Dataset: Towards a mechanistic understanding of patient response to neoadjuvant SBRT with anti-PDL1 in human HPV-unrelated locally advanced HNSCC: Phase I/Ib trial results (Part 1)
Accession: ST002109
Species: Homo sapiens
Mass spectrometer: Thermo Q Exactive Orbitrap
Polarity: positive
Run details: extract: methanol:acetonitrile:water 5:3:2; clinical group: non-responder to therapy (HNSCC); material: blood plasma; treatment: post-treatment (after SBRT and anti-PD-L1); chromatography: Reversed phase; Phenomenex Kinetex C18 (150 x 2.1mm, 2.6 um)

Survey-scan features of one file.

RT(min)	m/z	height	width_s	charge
1.55	236.149	7.6e4	17	-
1.55	143.070	7.1e4	7	-
1.55	820.275	6.9e4	4	-
1.55	610.183	6.1e4	14	-
1.55	916.227	5.8e4	18	-
1.55	203.102	4.9e4	17	-
1.55	181.122	4.4e4	3	-
1.55	172.206	4.2e4	12	-
1.55	130.077	3.9e4	11	-
1.55	636.103	3.9e4	1	-
1.55	82.066	2.8e4	3	-
1.55	293.232	2.7e5	7	-
1.55	132.068	1.4e5	6	-
1.55	110.020	1.4e5	5	-
1.55	146.117	1.2e5	7	-
1.55	283.262	1.1e5	56	-
1.55	147.056	1.1e5	21	-
1.55	814.178	1.0e5	4	-
1.55	73.399	9.7e4	4	-
1.55	899.257	6.7e4	14	-
1.55	123.117	6.5e4	4	-
1.55	122.060	6.5e4	7	-
1.55	921.193	5.4e4	12	-
1.55	268.979	5.2e4	3	-
1.55	158.154	5.0e4	10	-
1.56	84.081	3.2e5	3	-
1.56	74.061	3.2e5	5	-
1.56	124.039	2.9e5	3	-
1.56	126.055	2.6e5	2	-
1.56	292.959	2.5e5	3	-
1.56	113.071	2.5e5	14	-
1.56	75.056	2.0e5	9	-
1.56	224.063	1.5e5	66	-
1.56	141.066	7.1e4	3	-
1.56	133.086	6.0e4	4	-
1.56	125.096	5.9e4	15	-
1.56	593.157	5.0e4	8	-
1.56	704.210	4.8e4	4	-
1.56	87.081	4.2e4	3	-
1.56	172.977	3.4e4	4	-
1.56	90.056	2.5e5	26	-
1.56	98.072	7.5e4	6	-
1.56	159.083	7.4e4	3	-
1.56	87.056	4.9e4	11	-
1.56	115.087	4.7e4	3	-
1.56	183.138	4.1e4	4	-
1.56	85.040	3.8e4	5	-
1.56	125.023	3.3e4	4	-
1.56	109.065	3.0e4	4	-
1.57	126.066	4.2e4	5	-
1.57	161.067	3.6e4	2	-
1.57	174.112	3.4e4	7	-
1.58	111.039	3.0e5	3	-
1.58	89.507	5.3e4	7	-
1.58	140.082	4.0e4	7	-
1.58	109.076	3.3e4	5	-
1.58	112.967	5.0e4	5	-
1.58	199.133	3.6e4	3	-
1.58	128.082	2.8e4	2	-
1.59	233.138	4.0e4	5	-
1.59	703.212	5.2e4	6	-
1.59	127.087	4.2e4	2	-
1.59	225.184	2.4e4	2	-
1.60	391.108	5.1e4	2	-
1.61	97.029	5.6e4	4	-
1.61	69.071	4.3e4	4	-
1.61	159.036	4.3e4	7	-
1.61	181.122	4.2e4	5	-
1.61	167.081	4.1e4	6	-
1.61	158.117	4.0e4	5	-
1.62	389.111	2.7e5	14	1
1.62	129.055	1.9e5	10	-
1.62	295.921	1.7e5	2	-
1.62	290.314	1.7e5	3	-
1.62	373.098	1.6e5	12	-
1.62	292.965	1.6e5	4	-
1.62	187.096	1.4e5	26	-
1.62	480.157	1.4e5	4	-
1.62	434.169	1.3e5	9	-
1.62	127.075	9.5e4	4	-
1.62	73.399	8.5e4	5	-
1.62	124.051	6.8e4	5	-
1.62	159.969	6.5e4	6	-
1.62	280.162	6.5e4	6	-
1.62	346.019	6.4e4	4	-
1.62	634.105	5.9e4	12	-
1.62	161.067	4.9e4	6	-
1.62	147.113	4.6e4	6	-
1.62	167.107	4.6e4	5	-
1.62	241.074	3.7e4	7	-
1.62	129.074	2.9e4	3	-
1.62	194.081	2.8e4	6	-
1.62	114.092	1.7e5	4	-
1.62	241.216	7.2e4	14	-
1.62	181.026	4.4e4	5	-
1.63	463.130	2.7e5	67	-
1.63	445.120	1.6e5	26	-
1.63	139.050	1.3e5	15	-
1.63	630.192	1.3e5	10	1
1.63	171.138	5.8e4	12	-
